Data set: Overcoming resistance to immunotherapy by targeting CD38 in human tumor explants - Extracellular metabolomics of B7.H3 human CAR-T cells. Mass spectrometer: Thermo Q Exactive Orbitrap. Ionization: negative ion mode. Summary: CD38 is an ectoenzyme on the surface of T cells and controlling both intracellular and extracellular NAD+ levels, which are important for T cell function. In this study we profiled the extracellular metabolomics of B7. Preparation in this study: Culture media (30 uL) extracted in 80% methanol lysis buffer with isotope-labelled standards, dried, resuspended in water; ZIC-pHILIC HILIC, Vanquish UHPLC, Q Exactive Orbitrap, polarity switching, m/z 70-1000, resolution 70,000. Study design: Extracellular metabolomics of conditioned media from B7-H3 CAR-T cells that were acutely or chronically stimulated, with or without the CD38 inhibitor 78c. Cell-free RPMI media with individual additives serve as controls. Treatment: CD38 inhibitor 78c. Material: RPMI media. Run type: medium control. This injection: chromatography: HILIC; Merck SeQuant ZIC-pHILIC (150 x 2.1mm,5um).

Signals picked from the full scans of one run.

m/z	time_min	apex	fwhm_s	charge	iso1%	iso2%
217.082	9.33	4.5e5	24	-	-	-
298.028	9.33	3.9e5	6	-	-	-
128.048	9.33	3.4e5	9	-	-	-
84.045	9.33	3.0e5	13	-	-	-
285.094	9.33	3.0e5	6	-	-	-
245.012	9.33	2.7e5	9	-	-	-
649.215	9.33	2.6e5	8	-	-	-
293.098	9.35	2.5e6	11	1	15	-
299.024	9.35	1.1e6	7	-	-	-
395.063	9.35	6.9e5	7	-	-	-
267.047	9.35	6.7e5	10	-	-	-
313.100	9.35	6.5e5	10	-	-	-
259.056	9.35	4.6e5	9	-	-	-
454.137	9.35	3.6e5	5	-	-	-
165.067	9.35	3.3e5	24	-	-	-
212.056	9.35	2.4e5	10	-	-	-
99.045	9.36	1.8e6	22	-	-	-
319.078	9.36	1.1e6	9	1	26	-
292.058	9.36	9.2e5	7	-	-	-
311.109	9.36	8.0e5	9	-	-	-
126.056	9.36	7.8e5	25	-	-	-
337.088	9.36	7.7e5	10	-	-	-
294.993	9.36	7.5e5	8	-	-	-
208.985	9.36	7.4e5	11	-	-	-
203.067	9.36	4.6e5	13	-	-	-
257.077	9.36	4.6e5	8	-	-	-
377.002	9.36	3.8e5	7	-	-	-
174.012	9.36	3.1e5	18	-	-	-
145.098	9.36	2.9e5	6	-	-	-
231.062	9.36	2.9e5	15	-	-	-
171.077	9.36	2.8e5	13	-	-	-
277.115	9.36	2.5e5	5	-	-	-
100.040	9.38	1.7e6	22	-	-	-
467.148	9.38	4.2e5	3	-	-	-
145.109	9.38	3.9e5	8	-	-	-
450.106	9.38	2.9e5	11	-	-	-
445.153	9.38	2.8e5	5	-	-	-
210.983	9.38	2.4e5	11	-	-	-
299.097	9.40	2.6e6	7	1	11	-
95.025	9.40	8.1e5	11	-	-	-
348.062	9.40	7.8e5	13	-	-	-
329.032	9.40	5.9e5	10	-	-	-
315.071	9.40	4.0e5	8	-	-	-
355.979	9.40	3.3e5	16	-	-	-
307.030	9.40	3.2e5	20	-	-	-
157.014	9.40	2.6e5	41	-	-	-
211.001	9.40	2.4e5	15	-	-	-
96.009	9.40	2.4e5	51	-	-	-
373.057	9.40	2.4e5	11	-	-	-
175.031	9.42	2.0e6	14	-	-	-
374.041	9.42	2.0e6	11	-	-	-
319.047	9.42	1.3e6	10	-	-	-
343.076	9.42	9.8e5	8	-	-	-
300.039	9.42	9.4e5	9	-	-	-
111.020	9.42	8.2e5	9	-	-	-
175.037	9.42	7.1e5	13	-	-	-
371.083	9.42	6.7e5	16	-	-	-
374.053	9.42	5.7e5	11	-	-	-
305.062	9.42	4.6e5	9	-	-	-
278.042	9.42	4.0e5	8	-	-	-
175.010	9.42	3.8e5	11	-	-	-
453.132	9.42	2.9e5	5	-	-	-
175.014	9.44	1.3e6	15	-	-	-
346.046	9.44	1.0e6	9	-	-	-
335.042	9.44	6.7e5	11	-	-	-
132.043	9.44	6.2e5	10	-	-	-
357.027	9.44	5.2e5	10	-	-	-
365.036	9.44	4.2e5	13	-	-	-
391.051	9.44	4.2e5	9	-	-	-
323.073	9.44	4.1e5	7	-	-	-
345.027	9.44	3.5e5	9	-	-	-
234.991	9.44	3.5e5	15	-	-	-
453.098	9.44	3.4e5	14	-	-	-
377.053	9.44	3.2e5	15	-	-	-
429.048	9.44	3.0e5	9	-	-	-
341.072	9.44	3.0e5	16	-	-	-
158.061	9.44	2.4e5	29	-	-	-
340.060	9.44	2.4e5	15	-	-	-
153.028	9.46	1.9e6	11	-	-	-
285.081	9.46	1.2e6	8	-	-	-
253.002	9.46	8.4e5	16	-	-	-
322.021	9.46	4.1e5	8	-	-	-
189.004	9.46	4.0e5	14	-	-	-
350.062	9.46	3.7e5	13	-	-	-
442.120	9.46	3.2e5	8	-	-	-
372.031	9.46	3.2e5	10	-	-	-
527.073	9.46	3.0e5	5	-	-	-
238.020	9.46	2.5e5	10	-	-	-
182.082	9.46	2.4e5	13	-	-	-
316.035	9.48	2.5e6	10	-	-	-
201.021	9.48	1.7e6	11	-	-	-
329.060	9.48	1.3e6	9	-	-	-
373.039	9.48	1.2e6	9	-	-	-
222.043	9.48	5.9e5	11	-	-	-
278.051	9.48	5.8e5	10	-	-	-
333.027	9.48	4.2e5	33	-	-	-
200.024	9.48	3.5e5	10	-	-	-
191.082	9.48	2.9e5	13	-	-	-
345.063	9.48	2.5e5	13	-	-	-
339.057	9.50	1.8e6	14	-	-	-
